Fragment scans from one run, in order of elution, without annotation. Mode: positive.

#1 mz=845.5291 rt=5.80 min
# Vs (70-100%)
807.994
# S (30-70%)
185.134, 221.953, 241.262, 353.045, 377.010, 388.214, 397.345, 407.190, 413.227, 451.951, 460.987, 466.903, 471.935, 472.796, 534.868, 563.929, 565.258, 586.984, 635.968, 665.074, 675.948, 675.988, 713.017, 732.999, 809.011, 821.625, 845.519

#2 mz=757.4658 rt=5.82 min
# Vs (70-100%)
757.467
# S (30-70%)
134.999, 192.087, 226.816, 240.928, 264.878, 363.127, 367.120, 395.154, 395.811, 407.197, 507.800, 541.985, 581.946, 599.920, 660.217, 722.727, 738.522, 752.106, 753.903, 754.149
# M (10-30%)
134.087, 159.091, 376.183, 384.821, 424.793, 438.317, 713.070

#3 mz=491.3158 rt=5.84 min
# Vs (70-100%)
257.153, 275.158
# S (30-70%)
258.156
# M (10-30%)
108.980, 110.090, 158.081, 170.979, 221.766, 236.169, 241.061, 243.135, 253.028, 253.960, 255.052, 259.154, 263.148, 272.157, 276.161, 313.206, 323.168, 380.717, 387.230, 407.233, 412.875, 419.212, 449.230, 489.336, 489.424

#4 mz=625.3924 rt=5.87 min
# Vs (70-100%)
625.392
# S (30-70%)
107.966, 156.086, 243.744, 257.139, 307.149, 339.303, 345.184, 354.876, 368.136, 432.180, 437.188, 502.887, 547.839
# M (10-30%)
216.918, 241.070, 282.983, 299.058, 331.152, 341.268, 360.262, 405.997, 408.684, 417.978, 504.120, 557.745, 622.014, 622.424

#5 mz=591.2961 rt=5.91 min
# Vs (70-100%)
307.145
# S (30-70%)
135.006, 148.170, 194.972, 243.120, 268.169, 293.850, 356.960, 366.191, 405.403, 405.977, 412.843, 420.681, 447.789
# M (10-30%)
170.157, 175.034, 241.132, 250.197, 252.039, 277.019, 295.199, 313.967, 326.133, 358.843, 406.085, 408.793, 426.251, 545.987

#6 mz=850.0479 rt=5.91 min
# Vs (70-100%)
807.996
# M (10-30%)
175.988, 227.005, 243.934, 245.927, 283.167, 343.256, 408.837, 431.966, 469.957, 471.942, 478.831, 510.009, 563.306, 563.965, 608.805, 625.233, 628.996, 673.457, 675.986, 683.015, 694.962, 703.314, 706.035, 807.351, 808.647, 808.995, 810.004

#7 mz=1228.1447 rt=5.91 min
# Vs (70-100%)
307.143
# S (30-70%)
528.128
# M (10-30%)
113.998, 134.068, 255.969, 270.014, 294.150, 304.358, 305.136, 305.180, 307.182, 308.161, 310.229, 423.846, 550.199, 587.081, 609.768, 617.776, 648.943, 685.514, 835.368, 913.159, 917.591, 923.817, 995.944, 1138.404, 1155.498, 1194.899

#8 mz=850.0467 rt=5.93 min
# Vs (70-100%)
807.991
# S (30-70%)
543.971, 809.010
# M (10-30%)
120.087, 133.084, 149.130, 175.987, 236.959, 256.976, 312.203, 314.892, 328.957, 359.941, 411.978, 429.949, 452.942, 543.065, 563.968, 571.289, 602.775, 655.962, 664.910, 675.978, 676.161, 695.997, 742.369, 764.955, 807.792

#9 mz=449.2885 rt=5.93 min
# Vs (70-100%)
449.282
# S (30-70%)
140.148, 149.021, 155.006, 156.076, 163.024, 306.877, 311.851, 333.227, 341.231, 342.221, 350.276, 357.197, 405.480, 428.234, 437.330, 447.273
# M (10-30%)
138.822, 138.839, 202.146, 315.146, 317.866, 327.991, 343.836, 351.286

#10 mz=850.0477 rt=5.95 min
# Vs (70-100%)
807.999
# S (30-70%)
675.989, 808.999
# M (10-30%)
135.006, 185.953, 218.798, 243.055, 256.963, 262.954, 339.924, 348.965, 359.952, 404.038, 411.098, 417.255, 429.078, 530.881, 543.965, 563.969, 583.960, 584.961, 624.238, 688.028, 694.008, 699.645, 756.863, 808.330, 810.029

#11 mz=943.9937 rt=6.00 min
# Vs (70-100%)
943.994
# S (30-70%)
135.003, 257.132, 345.225, 441.322, 442.473, 468.798, 555.243, 559.515, 576.940, 599.418, 614.165, 615.216, 633.141, 636.175, 657.816, 666.908, 678.720, 684.269, 764.113, 816.584, 860.626, 860.825
# M (10-30%)
317.199, 546.843, 652.752, 660.105, 879.583

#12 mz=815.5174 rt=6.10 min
# Vs (70-100%)
815.515
# M (10-30%)
169.063, 170.092, 185.074, 246.108, 259.121, 317.163, 324.912, 339.047, 344.981, 355.060, 377.184, 379.247, 398.850, 404.919, 459.126, 468.832, 559.472, 568.073, 619.062, 677.300, 717.941, 722.369, 729.393, 777.424
# W (0-10%)
720.119, 776.303, 813.413

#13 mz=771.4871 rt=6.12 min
# Vs (70-100%)
771.484
# M (10-30%)
203.990, 235.861, 243.042, 243.111, 295.213, 301.149, 331.160, 362.938, 371.792, 404.218, 444.737, 447.136, 468.858, 472.057, 507.262, 519.297, 553.865, 555.262, 556.116, 558.268, 560.061, 593.061, 646.345, 679.456, 685.342, 714.431, 769.277

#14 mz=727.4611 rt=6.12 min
# Vs (70-100%)
727.458
# M (10-30%)
107.964, 293.123, 297.783, 301.155, 335.127, 419.192, 431.163, 435.214, 460.987, 464.232, 482.706, 593.119, 641.381
# W (0-10%)
173.012, 178.995, 184.109, 185.131, 216.098, 237.177, 243.132, 344.135, 391.196, 463.011, 491.836, 642.338, 643.777, 659.420

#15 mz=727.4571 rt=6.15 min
# Vs (70-100%)
727.459
# M (10-30%)
217.114, 447.309
# W (0-10%)
111.040, 132.980, 171.060, 184.939, 213.106, 226.957, 267.150, 301.140, 302.164, 311.170, 337.075, 340.324, 376.195, 391.192, 392.839, 441.314, 448.147, 450.239, 456.796, 504.715, 515.268, 642.344, 685.436, 714.809, 725.031

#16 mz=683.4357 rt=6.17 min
# Vs (70-100%)
683.432
# M (10-30%)
127.049, 472.537, 597.326
# W (0-10%)
114.147, 123.118, 200.104, 204.972, 245.902, 253.073, 274.913, 283.251, 297.227, 299.048, 303.144, 340.321, 344.042, 345.147, 350.272, 392.043, 399.168, 444.241, 453.790, 553.327, 595.696, 597.945, 599.335, 611.362

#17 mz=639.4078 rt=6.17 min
# Vs (70-100%)
639.405
# W (0-10%)
111.038, 129.986, 155.068, 156.081, 171.063, 174.069, 186.094, 190.049, 199.096, 217.053, 256.970, 260.147, 282.274, 283.107, 283.288, 287.146, 326.223, 338.956, 344.094, 383.176, 434.845, 553.290, 553.304, 554.320, 632.671, 637.355, 637.430

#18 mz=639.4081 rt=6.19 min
# Vs (70-100%)
639.406
# M (10-30%)
111.049, 246.112
# W (0-10%)
174.029, 186.086, 214.946, 228.934, 230.116, 251.104, 262.061, 273.112, 278.199, 283.269, 287.131, 306.135, 315.171, 325.185, 349.133, 367.300, 375.203, 383.916, 413.288, 417.263, 513.255, 517.665, 553.314, 583.912, 636.416

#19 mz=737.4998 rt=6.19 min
# Vs (70-100%)
737.503
# S (30-70%)
131.082, 134.075, 150.012, 158.961, 159.076, 175.131, 203.124, 228.997, 305.140, 314.049, 324.163, 355.124, 358.022, 371.142, 453.289, 470.160, 505.560, 518.182, 611.091, 702.887, 705.586
# M (10-30%)
191.123, 340.236, 365.171, 413.276, 488.931, 532.460

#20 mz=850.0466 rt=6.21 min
# Vs (70-100%)
807.995
# S (30-70%)
451.941, 460.991, 809.007
# M (10-30%)
107.966, 203.064, 206.127, 230.923, 236.929, 242.925, 248.923, 259.942, 317.937, 319.945, 320.223, 329.969, 344.973, 391.932, 411.948, 419.975, 428.081, 437.351, 449.252, 563.946, 649.862, 656.979, 675.963, 808.969

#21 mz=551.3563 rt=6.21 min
# Vs (70-100%)
551.352
# M (10-30%)
425.211
# W (0-10%)
98.961, 111.042, 115.962, 127.037, 128.040, 142.066, 155.070, 170.038, 171.061, 185.961, 190.093, 199.099, 215.088, 216.092, 250.918, 268.091, 288.923, 304.143, 354.093, 366.827, 397.274, 431.800, 453.957, 479.258, 480.496, 494.262

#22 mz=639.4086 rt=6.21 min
# Vs (70-100%)
639.403
# M (10-30%)
126.133, 135.006, 171.099, 205.979, 207.172, 221.230, 250.175, 252.994, 283.258, 287.147, 296.987, 297.055, 297.244, 309.239, 312.295, 334.995, 342.240, 378.964, 389.187, 405.167, 415.167, 445.144, 461.098, 476.799, 494.864, 635.151, 635.888

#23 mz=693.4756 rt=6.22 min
# Vs (70-100%)
693.471
# M (10-30%)
123.078, 189.010, 197.088, 216.921, 231.171, 261.118, 297.138, 302.143, 310.268, 311.300, 320.857, 341.114, 350.187, 359.231, 363.180, 407.759, 413.272, 414.273, 419.180, 422.806, 439.722, 443.160, 489.213, 498.105, 525.301, 528.252, 538.451

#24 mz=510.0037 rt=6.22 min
# Vs (70-100%)
507.328
# S (30-70%)
421.212, 508.334
# M (10-30%)
102.922, 118.084, 142.063, 169.087, 184.090, 217.093, 232.177, 239.241, 247.312, 268.059, 285.809, 297.910, 301.143, 311.065, 314.804, 320.276, 340.361, 343.703, 387.105, 388.751, 421.244, 422.213, 424.219, 434.218, 436.323

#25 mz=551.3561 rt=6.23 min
# Vs (70-100%)
551.355
# M (10-30%)
465.255
# W (0-10%)
95.012, 111.046, 117.962, 123.120, 131.947, 133.978, 140.066, 171.060, 176.990, 199.088, 208.926, 210.133, 212.915, 215.046, 215.084, 277.911, 280.335, 285.003, 297.814, 303.148, 318.860, 326.828, 345.221, 401.183, 426.169, 549.345

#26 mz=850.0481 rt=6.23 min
# Vs (70-100%)
807.999
# M (10-30%)
106.125, 133.983, 155.981, 166.029, 177.987, 187.100, 214.990, 230.923, 243.111, 245.032, 305.846, 306.895, 355.053, 383.187, 460.983, 461.982, 498.377, 583.969, 610.712, 626.722, 635.673, 651.101, 655.946, 675.982, 695.971, 808.997, 810.036

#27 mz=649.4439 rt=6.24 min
# Vs (70-100%)
649.444
# M (10-30%)
132.987, 134.999, 147.084, 150.014, 185.129, 188.076, 217.050, 285.863, 292.225, 297.835, 300.216, 301.148, 307.247, 315.190, 333.256, 353.173, 356.014, 363.177, 378.817, 413.264, 441.703, 455.292, 485.062, 571.256, 624.094, 630.465, 637.878

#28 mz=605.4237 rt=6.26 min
# Vs (70-100%)
315.193, 605.424
# M (10-30%)
219.175, 249.077, 312.189, 316.185, 355.075, 395.479, 429.339, 437.243, 437.480, 543.177, 603.269
# W (0-10%)
146.946, 177.120, 249.756, 252.159, 255.234, 264.008, 311.181, 329.243, 331.232, 335.881, 368.923, 408.761, 558.296, 558.357, 603.420

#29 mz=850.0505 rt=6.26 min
# Vs (70-100%)
807.996
# M (10-30%)
151.109, 247.002, 265.968, 298.931, 315.946, 324.938, 339.931, 345.240, 388.979, 460.996, 500.231, 558.292, 655.974, 697.352, 794.212, 809.010, 810.001
# W (0-10%)
267.001, 365.019, 373.167, 389.997, 410.993, 500.988, 527.777, 583.994, 632.916, 781.414

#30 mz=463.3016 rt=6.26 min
# Vs (70-100%)
463.301
# S (30-70%)
127.033, 337.153
# M (10-30%)
99.976, 107.083, 111.036, 133.068, 136.976, 168.102, 171.005, 171.057, 187.070, 199.094, 216.089, 268.183, 283.054, 289.147, 298.195, 309.043, 337.196, 348.153, 363.989, 366.332, 369.803, 380.213, 396.315, 434.364, 434.999

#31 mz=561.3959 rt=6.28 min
# Vs (70-100%)
561.396
# W (0-10%)
140.927, 166.078, 198.030, 212.918, 246.874, 248.061, 250.184, 262.832, 271.134, 273.124, 277.208, 304.188, 319.027, 337.112, 340.835, 341.158, 359.235, 393.210, 405.348, 417.503, 429.144, 472.840, 474.182, 525.128, 543.363, 552.251, 559.482

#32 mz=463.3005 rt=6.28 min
# Vs (70-100%)
463.301
# S (30-70%)
163.113, 186.089, 197.071, 199.096, 209.015, 223.129, 225.909, 226.097, 248.039, 276.833, 337.145, 424.207, 460.300
# M (10-30%)
144.826, 156.073, 173.015, 201.064, 226.040, 235.051, 298.058, 330.248, 345.188, 349.267, 359.258, 377.195, 433.199, 461.334

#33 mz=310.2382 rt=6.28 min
# Vs (70-100%)
107.050
# S (30-70%)
113.879, 123.916, 135.043, 138.914, 143.085, 146.060, 156.947, 198.855, 209.026, 210.121, 224.111, 233.121, 265.141, 279.086, 289.171

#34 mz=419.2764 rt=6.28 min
# Vs (70-100%)
419.282
# S (30-70%)
146.982, 149.019, 202.104, 239.937, 325.114, 394.158
# M (10-30%)
136.041, 150.026, 183.066, 196.912, 221.059, 222.128, 226.214, 229.142, 242.968, 268.199, 275.187, 279.153, 293.124, 321.135, 323.064, 337.181, 339.216, 357.224, 409.119
# W (0-10%)
315.203

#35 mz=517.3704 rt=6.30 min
# Vs (70-100%)
517.370
# M (10-30%)
133.063, 137.009, 139.917, 161.131, 177.825, 216.997, 252.924, 264.956, 273.150, 283.107, 301.134, 310.868, 399.256, 436.261, 441.280, 470.160, 487.554, 500.431
# W (0-10%)
151.023, 266.026, 305.206, 349.185, 366.316, 368.304, 369.251, 385.181, 453.972

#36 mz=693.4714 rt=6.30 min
# Vs (70-100%)
693.470
# S (30-70%)
691.148
# M (10-30%)
132.992, 137.079, 201.041, 267.053, 311.286, 316.211, 339.924, 342.851, 344.951, 365.962, 373.859, 412.843, 420.725, 443.223, 472.346, 478.961, 484.154, 528.741, 572.536, 574.409, 622.246, 634.714, 644.404, 644.621, 681.580, 686.071

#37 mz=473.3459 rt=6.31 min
# Vs (70-100%)
137.006
# S (30-70%)
121.020, 133.102, 149.094, 153.015, 156.995, 158.968, 171.020, 192.985, 199.144, 200.122, 239.118, 260.996, 268.130, 271.130, 286.884, 302.195, 303.827, 305.157, 307.111, 311.251, 339.300, 342.799, 388.276, 391.326, 407.313
# M (10-30%)
317.217, 362.093

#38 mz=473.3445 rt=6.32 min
# Vs (70-100%)
473.342
# S (30-70%)
121.011, 153.000, 305.174, 351.137, 369.160
# M (10-30%)
105.066, 106.860, 106.953, 121.105, 137.004, 152.919, 155.055, 166.065, 172.884, 176.202, 180.179, 189.013, 263.028, 263.170, 271.163, 281.075, 287.005, 303.019, 305.150, 413.247, 414.138, 471.464

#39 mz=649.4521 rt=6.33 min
# Vs (70-100%)
649.445
# M (10-30%)
147.118, 159.099, 201.070, 242.918, 318.835, 321.206, 347.091, 365.106, 375.253, 404.254, 419.172, 446.749, 525.082, 541.244, 579.400, 601.383, 606.372, 617.598, 631.319
# W (0-10%)
144.929, 281.095, 332.871, 370.863, 409.803, 603.401, 604.413, 647.525

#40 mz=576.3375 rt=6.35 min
# Vs (70-100%)
345.160, 576.337
# S (30-70%)
289.100
# M (10-30%)
118.044, 170.168, 187.975, 222.903, 240.249, 254.192, 259.038, 267.025, 290.097, 294.932, 302.216, 303.115, 321.082, 345.217, 346.161, 350.094, 377.130, 377.184, 401.226, 402.218, 405.155, 458.269, 517.288, 518.293, 519.288

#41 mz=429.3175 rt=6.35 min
# Vs (70-100%)
429.317
# S (30-70%)
115.078, 121.970, 123.087, 123.118, 156.995, 169.071, 178.953, 216.121, 274.141, 286.143, 311.293, 387.136, 394.363, 409.928
# M (10-30%)
147.101, 202.888, 243.129, 259.086, 261.140, 312.147, 397.175, 412.180
# W (0-10%)
338.769

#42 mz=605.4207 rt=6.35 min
# Vs (70-100%)
605.418
# M (10-30%)
110.071, 166.001, 177.123, 184.891, 213.048, 219.051, 270.233, 283.265, 299.940, 301.141, 309.134, 347.035, 347.165, 381.075, 387.359, 392.315, 412.313, 423.220, 456.724, 490.843, 504.232, 504.536, 507.316, 537.736, 602.375, 603.455, 603.513

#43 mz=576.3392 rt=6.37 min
# Vs (70-100%)
345.161
# S (30-70%)
105.041, 147.114, 233.118, 247.171, 289.101, 290.099, 306.083, 313.812, 321.070, 346.172, 377.133, 378.137, 401.215, 401.229, 403.266, 433.186, 504.245, 517.297
# M (10-30%)
137.130, 233.023, 239.093, 303.110, 402.222, 405.160, 413.252, 437.992, 534.334

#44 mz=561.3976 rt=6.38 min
# Vs (70-100%)
561.397
# M (10-30%)
166.013, 172.873, 175.147, 198.900, 202.098, 208.940, 218.839, 223.052, 233.160, 282.277, 299.072, 326.213, 327.245, 339.223, 343.161, 349.159, 409.433, 478.152, 479.118, 486.364, 494.310, 543.056, 543.098
# W (0-10%)
284.254, 337.795, 390.189, 497.293

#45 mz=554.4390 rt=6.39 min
# Vs (70-100%)
340.320
# S (30-70%)
102.091, 283.264
# M (10-30%)
133.091, 284.271, 301.894, 341.318, 342.914, 366.330
# W (0-10%)
101.029, 103.100, 116.977, 123.120, 145.918, 158.106, 159.830, 166.951, 203.149, 277.977, 278.222, 293.976, 297.203, 299.289, 323.136, 340.223, 367.342, 453.959, 486.325

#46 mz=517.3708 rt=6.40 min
# Vs (70-100%)
517.369
# M (10-30%)
180.979, 225.038, 260.176, 315.033, 482.339
# W (0-10%)
95.086, 189.128, 217.108, 223.986, 245.987, 248.917, 277.108, 290.940, 295.192, 343.216, 370.346, 376.037, 377.876, 384.025, 406.791, 415.151, 447.284, 460.022, 485.925, 513.837, 514.135, 515.349

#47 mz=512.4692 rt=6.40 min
# Vs (70-100%)
368.347
# S (30-70%)
301.220, 311.290, 321.178, 475.305
# M (10-30%)
102.088, 165.125, 176.922, 177.144, 183.068, 203.022, 210.069, 215.130, 235.103, 243.123, 250.212, 276.896, 293.867, 327.313, 328.319, 332.193, 345.887, 363.078, 369.342, 386.220, 391.936, 407.820, 454.192

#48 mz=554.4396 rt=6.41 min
# Vs (70-100%)
283.266, 340.321
# S (30-70%)
102.092, 123.118, 341.323
# M (10-30%)
95.006, 115.968, 126.052, 128.119, 169.097, 196.041, 212.920, 230.146, 245.899, 256.026, 257.219, 259.105, 271.098, 284.268, 299.072, 322.917, 340.063, 347.763, 366.338, 366.359, 473.333, 507.177, 511.795

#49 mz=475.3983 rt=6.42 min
# Vs (70-100%)
473.345
# S (30-70%)
137.003
# M (10-30%)
121.018, 139.029, 148.999, 149.096, 151.079, 153.004, 154.024, 157.017, 171.052, 173.010, 173.130, 183.818, 184.885, 185.104, 204.949, 217.064, 227.992, 239.099, 293.744, 343.212, 364.829, 369.145, 378.209, 386.166, 449.902, 455.517

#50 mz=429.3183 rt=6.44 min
# Vs (70-100%)
429.319
# M (10-30%)
130.864, 168.898, 204.146, 214.180, 327.231
# W (0-10%)
121.950, 167.051, 197.121, 216.127, 227.929, 243.111, 244.127, 251.051, 256.938, 270.888, 285.053, 311.290, 312.309, 313.256, 318.072, 324.873, 358.670, 371.266, 404.154, 425.507

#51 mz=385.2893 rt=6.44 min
# Vs (70-100%)
385.289
# M (10-30%)
135.112, 216.885, 225.054, 233.905, 235.164, 259.881, 275.130, 309.190, 310.314, 311.304, 314.218, 346.168, 356.047, 358.221
# W (0-10%)
295.185, 324.332

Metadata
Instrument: maXis
Sample: extract: methanol; dose: 10 µM; run type: standard
Project: NIH Pharmacologically Active Library
Repository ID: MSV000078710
